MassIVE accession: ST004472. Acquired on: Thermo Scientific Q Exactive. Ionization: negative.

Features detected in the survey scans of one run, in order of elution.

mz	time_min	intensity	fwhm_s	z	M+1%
392.017	14.04	2.3e5	6	-	-
413.999	14.04	2.0e5	5	-	-
401.130	14.04	1.8e5	12	-	-
174.016	14.04	1.7e5	7	-	-
252.973	14.04	1.6e5	7	-	-
280.927	14.04	1.5e5	6	-	-
137.027	14.04	1.3e5	10	-	-
236.065	14.06	9.4e5	20	-	-
300.049	14.06	8.3e5	8	-	-
360.932	14.06	7.7e5	5	-	-
196.983	14.06	7.0e5	9	-	-
516.950	14.06	6.5e5	8	-	-
540.053	14.06	5.9e5	8	-	-
380.925	14.06	5.4e5	7	-	-
442.935	14.06	5.0e5	7	-	-
685.006	14.06	4.6e5	5	-	-
120.016	14.06	4.5e5	22	-	-
252.486	14.06	4.5e5	8	-	-
121.014	14.06	3.5e5	12	-	-
540.912	14.06	3.3e5	5	-	-
842.080	14.06	2.9e5	7	-	-
622.915	14.06	2.6e5	5	-	-
197.048	14.06	2.5e5	24	-	-
196.994	14.06	2.2e5	6	-	-
571.067	14.06	2.1e5	5	-	-
366.016	14.06	2.1e5	5	-	-
214.033	14.06	2.0e5	9	-	-
614.928	14.06	1.8e5	11	-	-
253.009	14.06	1.8e5	8	-	-
196.074	14.06	1.5e5	5	-	-
166.983	14.06	1.5e5	17	-	-
119.058	14.06	1.4e5	12	-	-
328.058	14.09	7.4e5	10	-	-
524.938	14.09	7.0e5	8	-	-
669.032	14.09	6.2e5	8	-	-
338.066	14.09	4.8e5	8	-	-
376.043	14.09	4.7e5	5	-	-
540.969	14.09	4.3e5	8	-	-
120.020	14.09	4.3e5	11	-	-
180.037	14.09	4.2e5	15	-	-
398.025	14.09	4.1e5	7	-	-
180.041	14.09	4.0e5	25	-	-
598.953	14.09	4.0e5	9	-	-
87.009	14.09	3.6e5	10	-	-
125.024	14.09	3.6e5	8	-	-
706.988	14.09	3.3e5	5	-	-
227.064	14.09	3.2e5	11	-	-
181.035	14.09	2.9e5	13	-	-
156.028	14.09	2.9e5	11	-	-
405.031	14.09	2.7e5	8	-	-
684.083	14.09	2.5e5	5	-	-
384.950	14.09	2.4e5	5	-	-
462.928	14.09	2.4e5	6	-	-
382.051	14.09	2.4e5	8	-	-
460.961	14.09	2.1e5	8	-	-
428.058	14.09	1.8e5	8	-	-
180.027	14.09	1.8e5	8	-	-
337.054	14.09	1.7e5	5	-	-
265.075	14.09	1.7e5	24	-	-
228.118	14.09	1.7e5	29	-	-
448.019	14.09	1.6e5	9	-	-
215.033	14.09	1.6e5	5	-	-
258.047	14.09	1.6e5	17	-	-
562.033	14.09	1.4e5	6	-	-
154.012	14.09	1.4e5	6	-	-
113.024	14.09	1.3e5	14	-	-
826.107	14.11	6.8e5	8	-	-
606.940	14.11	6.8e5	6	-	-
688.944	14.11	5.8e5	9	-	-
364.951	14.11	4.8e5	8	-	-
410.061	14.11	3.3e5	9	-	-
236.999	14.11	2.8e5	8	-	-
168.027	14.11	2.4e5	7	-	-
250.030	14.11	2.3e5	9	-	-
121.041	14.11	2.2e5	9	-	-
204.970	14.11	1.7e5	6	-	-
726.040	14.11	1.4e5	5	-	-
448.003	14.13	8.9e5	15	-	-
337.082	14.13	7.3e5	7	-	-
359.064	14.13	6.4e5	6	-	-
236.015	14.13	4.9e5	10	-	-
691.014	14.13	4.1e5	6	-	-
852.949	14.13	4.0e5	7	-	-
360.048	14.13	3.8e5	6	-	-
908.110	14.13	3.3e5	6	-	-
630.959	14.13	3.2e5	8	-	-
261.059	14.13	3.1e5	9	-	-
441.067	14.13	3.1e5	5	-	-
514.048	14.13	3.0e5	3	-	-
318.018	14.13	2.5e5	11	-	-
446.953	14.13	2.5e5	6	-	-
696.931	14.13	2.4e5	8	-	-
296.952	14.13	2.4e5	7	-	-
466.953	14.13	2.1e5	5	-	-
650.985	14.13	1.7e5	9	-	-
487.001	14.15	9.0e5	18	-	-
530.006	14.15	8.1e5	13	-	-
275.125	14.15	7.1e5	9	-	-
321.080	14.15	5.7e5	9	-	-
569.005	14.15	5.5e5	19	-	-
297.106	14.15	5.4e5	8	-	-
770.946	14.15	4.9e5	8	-	-
623.982	14.15	4.5e5	13	-	-
612.009	14.15	4.4e5	10	-	-
450.979	14.15	4.2e5	12	-	-
606.998	14.15	3.9e5	8	-	-
415.062	14.15	3.6e5	5	-	-
350.044	14.15	3.4e5	14	-	-
747.988	14.15	2.8e5	9	-	-
712.962	14.15	2.6e5	8	-	-
508.024	14.15	2.5e5	6	-	-
282.057	14.15	2.4e5	11	-	-
286.973	14.15	2.1e5	6	-	-
486.982	14.15	2.0e5	7	-	-
596.051	14.15	1.7e5	8	-	-
187.041	14.15	1.7e5	16	-	-
122.022	14.17	5.0e5	24	-	-
268.041	14.17	4.7e5	14	-	-
568.984	14.17	4.2e5	13	-	-
934.952	14.17	3.4e5	9	-	-
368.976	14.17	3.4e5	17	-	-
432.045	14.17	3.3e5	9	-	-
200.972	14.17	3.2e5	9	-	-
401.091	14.17	3.1e5	6	-	-
919.981	14.17	3.1e5	5	-	-
713.967	14.17	2.4e5	8	-	-
319.089	14.19	5.5e5	8	-	-
141.966	14.19	5.1e5	12	-	-
182.013	14.19	5.0e5	10	-	-
680.956	14.19	3.9e5	13	-	-
635.962	14.19	3.1e5	6	-	-
586.974	14.19	3.0e5	8	-	-
310.991	14.19	2.8e5	7	-	-
128.004	14.19	2.8e5	9	-	-
896.020	14.19	2.3e5	13	-	-
942.940	14.19	2.3e5	7	-	-
764.026	14.19	2.2e5	6	-	-
300.001	14.21	7.4e5	7	-	-
532.982	14.21	6.1e5	12	-	-
614.986	14.21	6.0e5	13	-	-
828.988	14.21	5.9e5	12	-	-
778.990	14.21	3.9e5	10	-	-
591.970	14.21	3.5e5	9	-	-
673.973	14.21	3.4e5	9	-	-
704.993	14.21	2.9e5	6	-	-
579.026	14.21	2.4e5	8	-	-
212.090	14.21	2.3e5	17	-	-
594.989	14.21	2.1e5	11	-	-
209.999	14.21	2.1e5	21	-	-
140.909	14.21	2.0e5	46	-	-
715.995	14.21	1.9e5	20	-	-
446.980	14.21	1.8e5	6	-	-
746.986	14.22	8.2e5	13	-	-
198.975	14.22	7.2e5	22	-	-
533.991	14.22	6.0e5	7	-	-
353.149	14.22	5.4e5	13	-	-
78.959	14.22	5.1e5	4	-	-
705.984	14.22	4.9e5	7	-	-
259.022	14.22	4.8e5	20	-	-
776.008	14.22	3.8e5	8	-	-
622.991	14.22	3.7e5	6	-	-
910.991	14.22	3.3e5	6	-	-
495.173	14.22	2.9e5	6	-	-
140.009	14.22	2.7e5	4	-	-
758.966	14.22	2.7e5	7	-	-
709.978	14.22	2.6e5	12	-	-
799.967	14.22	2.4e5	7	-	-
658.974	14.22	2.2e5	16	-	-
224.999	14.22	2.2e5	9	-	-
673.027	14.22	1.2e5	10	-	-
267.091	14.22	1.2e5	24	-	-
918.978	14.24	8.6e5	10	-	-
413.170	14.24	5.7e5	17	-	-
735.006	14.24	4.3e5	8	-	-
977.019	14.24	3.9e5	12	-	-
926.965	14.24	3.7e5	6	-	-
762.960	14.24	3.6e5	12	-	-
341.025	14.24	3.5e5	8	-	-
364.060	14.24	2.5e5	7	-	-
755.976	14.24	2.5e5	9	-	-
869.990	14.24	2.3e5	8	-	-
821.503	14.24	1.3e5	11	-	-
386.776	14.26	1.0e6	10	-	-
650.011	14.26	1.0e6	33	1	59
696.989	14.26	6.6e5	12	-	-
447.062	14.26	5.9e5	9	-	-
425.081	14.26	5.4e5	12	-	-
635.014	14.26	5.0e5	12	-	-
468.696	14.26	4.4e5	9	-	-
787.987	14.26	4.2e5	8	-	-
435.151	14.26	4.0e5	8	-	-
750.979	14.26	3.6e5	9	-	-
627.976	14.26	3.6e5	7	-	-
817.008	14.26	3.5e5	10	-	-
844.962	14.26	3.2e5	12	-	-
576.997	14.26	2.8e5	7	-	-
398.989	14.26	2.6e5	10	-	-
619.019	14.26	2.5e5	12	-	-
815.015	14.26	2.5e5	12	-	-
191.020	14.28	4.9e5	18	-	-
694.006	14.28	3.8e5	14	2	66
295.004	14.28	3.0e5	11	-	-
858.010	14.28	2.6e5	7	-	-
791.982	14.28	2.6e5	7	-	-
602.984	14.28	2.4e5	10	-	-
157.011	14.28	2.4e5	17	-	-
124.001	14.30	7.1e5	59	-	-
643.485	14.30	5.5e5	9	-	-
468.713	14.30	5.1e5	10	-	-
550.624	14.30	2.6e5	10	-	-
265.016	14.30	1.2e5	18	-	-
294.984	14.32	9.3e5	8	-	-
273.001	14.32	5.9e5	8	-	-
376.986	14.32	5.6e5	8	-	-
561.482	14.32	5.6e5	16	-	-
544.038	14.32	4.3e5	6	-	-
655.063	14.32	4.0e5	12	-	-
458.990	14.32	3.5e5	4	-	-
609.960	14.32	3.3e5	11	-	-
155.032	14.32	2.5e5	17	-	-
180.977	14.32	2.1e5	27	-	-
899.946	14.32	1.4e5	9	-	-
505.988	14.34	8.9e5	12	-	-
480.023	14.34	8.2e5	7	-	-
142.996	14.34	8.2e5	38	-	-
626.944	14.34	8.0e5	17	-	-
263.475	14.34	7.3e5	8	-	-
479.479	14.34	7.3e5	13	-	-
520.481	14.34	7.2e5	12	-	-
398.021	14.34	6.8e5	9	-	-
585.040	14.34	6.6e5	9	-	-
735.940	14.34	6.3e5	11	-	-
521.024	14.34	5.7e5	9	-	-
667.043	14.34	4.4e5	9	-	-
368.553	14.34	4.3e5	8	-	-
795.959	14.34	4.2e5	9	-	-
194.946	14.34	4.2e5	11	-	-
817.944	14.34	4.0e5	5	-	-
613.475	14.34	3.8e5	8	-	-
696.022	14.34	3.7e5	7	-	-
509.448	14.34	3.6e5	12	-	-
778.065	14.34	3.6e5	5	-	-
503.037	14.34	3.3e5	10	-	-
725.488	14.34	2.9e5	12	2	44
365.031	14.34	2.8e5	13	-	-
293.486	14.34	2.6e5	8	-	-
749.047	14.34	2.5e5	12	-	-
898.969	14.34	1.7e5	17	-	-
673.453	14.34	1.5e5	8	-	-
429.023	14.34	1.4e5	15	-	-
544.940	14.37	9.5e5	15	-	-
439.022	14.37	8.9e5	11	2	34
923.098	14.37	6.4e5	11	-	-
532.015	14.37	4.5e5	7	-	-
562.026	14.37	4.4e5	9	-	-
655.021	14.37	4.4e5	5	-	-
614.019	14.37	4.0e5	8	-	-
708.046	14.37	3.9e5	5	-	-
573.017	14.37	3.8e5	8	-	-
614.061	14.37	3.6e5	7	-	-
358.953	14.37	3.1e5	13	-	-
262.980	14.37	3.0e5	12	-	-
265.042	14.37	2.9e5	8	-	-
643.986	14.37	1.2e5	9	-	-
469.347	14.39	6.4e5	9	-	-
632.453	14.39	4.5e5	9	-	-
276.949	14.39	4.1e5	11	-	-
468.447	14.39	3.7e5	9	-	-
550.450	14.39	3.2e5	9	-	-
696.065	14.39	2.3e5	13	-	-
242.965	14.41	8.3e5	19	-	-
484.919	14.41	8.0e5	12	-	-
342.895	14.41	7.8e5	13	-	-
216.928	14.41	6.9e5	11	-	-
602.483	14.41	6.4e5	18	-	-
673.952	14.41	6.1e5	13	-	-
591.949	14.41	5.8e5	9	-	-
838.502	14.41	5.5e5	38	-	-
438.478	14.41	5.3e5	9	-	-
320.913	14.41	5.1e5	11	-	-
633.954	14.41	4.8e5	15	-	-
708.946	14.41	4.5e5	17	-	-
648.925	14.41	4.0e5	9	-	-
160.962	14.41	3.5e5	12	-	-
640.938	14.41	3.0e5	11	-	-
599.936	14.41	1.7e5	7	-	-
672.942	14.41	1.6e5	8	-	-
506.985	14.41	1.2e5	19	-	-
588.904	14.43	1.0e6	13	-	-
506.901	14.43	8.5e5	16	-	-
424.898	14.43	8.2e5	12	-	-
402.916	14.43	8.1e5	13	-	-
580.958	14.43	7.5e5	17	2	41
539.957	14.43	7.2e5	10	-	-
82.003	14.43	7.0e5	25	-	-
562.971	14.43	6.5e5	20	-	-
498.955	14.43	6.2e5	13	-	-
752.910	14.43	5.8e5	13	-	-
566.922	14.43	5.8e5	12	-	-
674.496	14.43	5.4e5	7	-	-
141.066	14.43	5.0e5	26	-	-
662.961	14.43	5.0e5	12	-	-
755.955	14.43	4.9e5	11	-	-
645.475	14.43	4.5e5	8	-	-
730.928	14.43	4.3e5	16	-	-
774.893	14.43	4.1e5	9	-	-
457.954	14.43	3.9e5	7	-	-
961.964	14.43	3.2e5	12	-	-
178.896	14.43	1.8e5	13	-	-
468.945	14.46	9.4e5	12	-	-
890.981	14.46	5.3e5	31	-	-
684.488	14.46	4.5e5	19	-	-
570.986	14.46	4.5e5	16	-	-
820.961	14.46	3.9e5	12	-	-
592.492	14.46	3.8e5	11	-	-
424.981	14.46	3.4e5	17	-	-
703.962	14.46	2.9e5	10	-	-
98.974	14.46	2.9e5	18	-	-
766.490	14.46	2.9e5	9	-	-
861.962	14.46	2.5e5	7	-	-
238.910	14.46	1.7e5	11	-	-
668.976	14.46	1.6e5	11	-	-
938.976	14.46	1.4e5	13	-	-
681.940	14.46	1.2e5	9	-	-
895.017	14.48	9.9e5	36	-	-
767.979	14.48	8.6e5	19	-	-
444.984	14.48	6.9e5	50	-	-
621.961	14.48	6.0e5	19	2	54
812.931	14.48	4.2e5	8	-	-
608.990	14.48	4.1e5	13	-	-
96.939	14.48	3.7e5	15	-	-
227.087	14.48	3.5e5	35	-	-
837.960	14.48	3.2e5	7	-	-
318.068	14.48	3.1e5	11	-	-
307.997	14.48	3.1e5	12	-	-
902.960	14.48	2.7e5	20	-	-
816.963	14.48	1.9e5	11	-	-
886.986	14.48	1.7e5	16	-	-
894.933	14.48	1.7e5	16	-	-
754.944	14.48	1.6e5	15	-	-
726.977	14.50	9.9e5	31	1	28
673.995	14.50	9.3e5	42	-	-
209.004	14.50	8.9e5	56	-	-
849.981	14.50	6.9e5	19	2	62
469.360	14.50	6.6e5	15	-	-
856.978	14.50	6.2e5	12	-	-
652.961	14.50	5.0e5	7	-	-
715.455	14.50	4.2e5	8	-	-
768.480	14.50	3.9e5	13	-	-
750.979	14.50	3.3e5	9	-	-
931.981	14.50	3.1e5	21	-	-
779.960	14.50	3.1e5	18	-	-
526.924	14.50	2.8e5	8	-	-
828.988	14.50	1.6e5	9	-	-
591.991	14.52	9.8e5	20	-	-
899.010	14.52	3.5e5	20	-	-
529.986	14.52	3.5e5	7	-	-
694.504	14.52	2.6e5	9	-	-
690.993	14.52	2.6e5	52	-	-
756.499	14.54	5.8e5	17	-	-
366.965	14.54	5.1e5	16	-	-
509.988	14.54	4.7e5	17	-	-
805.028	14.54	4.6e5	19	-	-
879.503	14.54	4.2e5	15	-	-
89.024	14.54	4.1e5	7	-	-
858.009	14.54	4.0e5	19	-	-
521.969	14.54	3.9e5	9	-	-
845.988	14.54	3.4e5	12	-	-
891.484	14.54	3.4e5	24	-	-
857.969	14.54	3.2e5	13	-	-
646.017	14.54	1.8e5	7	-	-
87.045	14.54	1.2e5	9	-	-
715.497	14.57	5.0e5	15	-	-
804.986	14.57	3.4e5	15	-	-
82.003	14.59	4.9e5	7	-	-
575.494	14.59	3.7e5	23	-	-
444.041	14.59	3.5e5	5	-	-
727.478	14.59	3.3e5	16	-	-
306.198	14.59	2.8e5	28	-	-
586.974	14.59	1.7e5	12	-	-
652.011	14.59	1.3e5	12	-	-
920.083	14.61	6.9e5	7	-	-
550.621	14.61	5.7e5	15	-	-
879.002	14.61	5.5e5	20	-	-
201.020	14.61	3.2e5	23	-	-
551.491	14.61	3.1e5	13	-	-
466.022	14.61	3.0e5	7	-	-
680.957	14.61	1.7e5	9	-	-
122.985	14.64	7.7e5	9	-	-
570.092	14.64	6.8e5	11	-	-
286.991	14.64	3.7e5	8	-	-
155.032	14.64	3.4e5	13	-	-
734.014	14.64	1.5e5	8	-	-
305.853	14.64	1.4e5	11	-	-
400.071	14.64	1.2e5	15	-	-
526.987	14.66	5.0e5	32	-	-
171.139	14.66	2.9e5	11	-	-
468.695	14.70	7.4e5	5	-	-
82.003	14.70	6.4e5	11	-	-
616.495	14.70	5.5e5	15	-	-
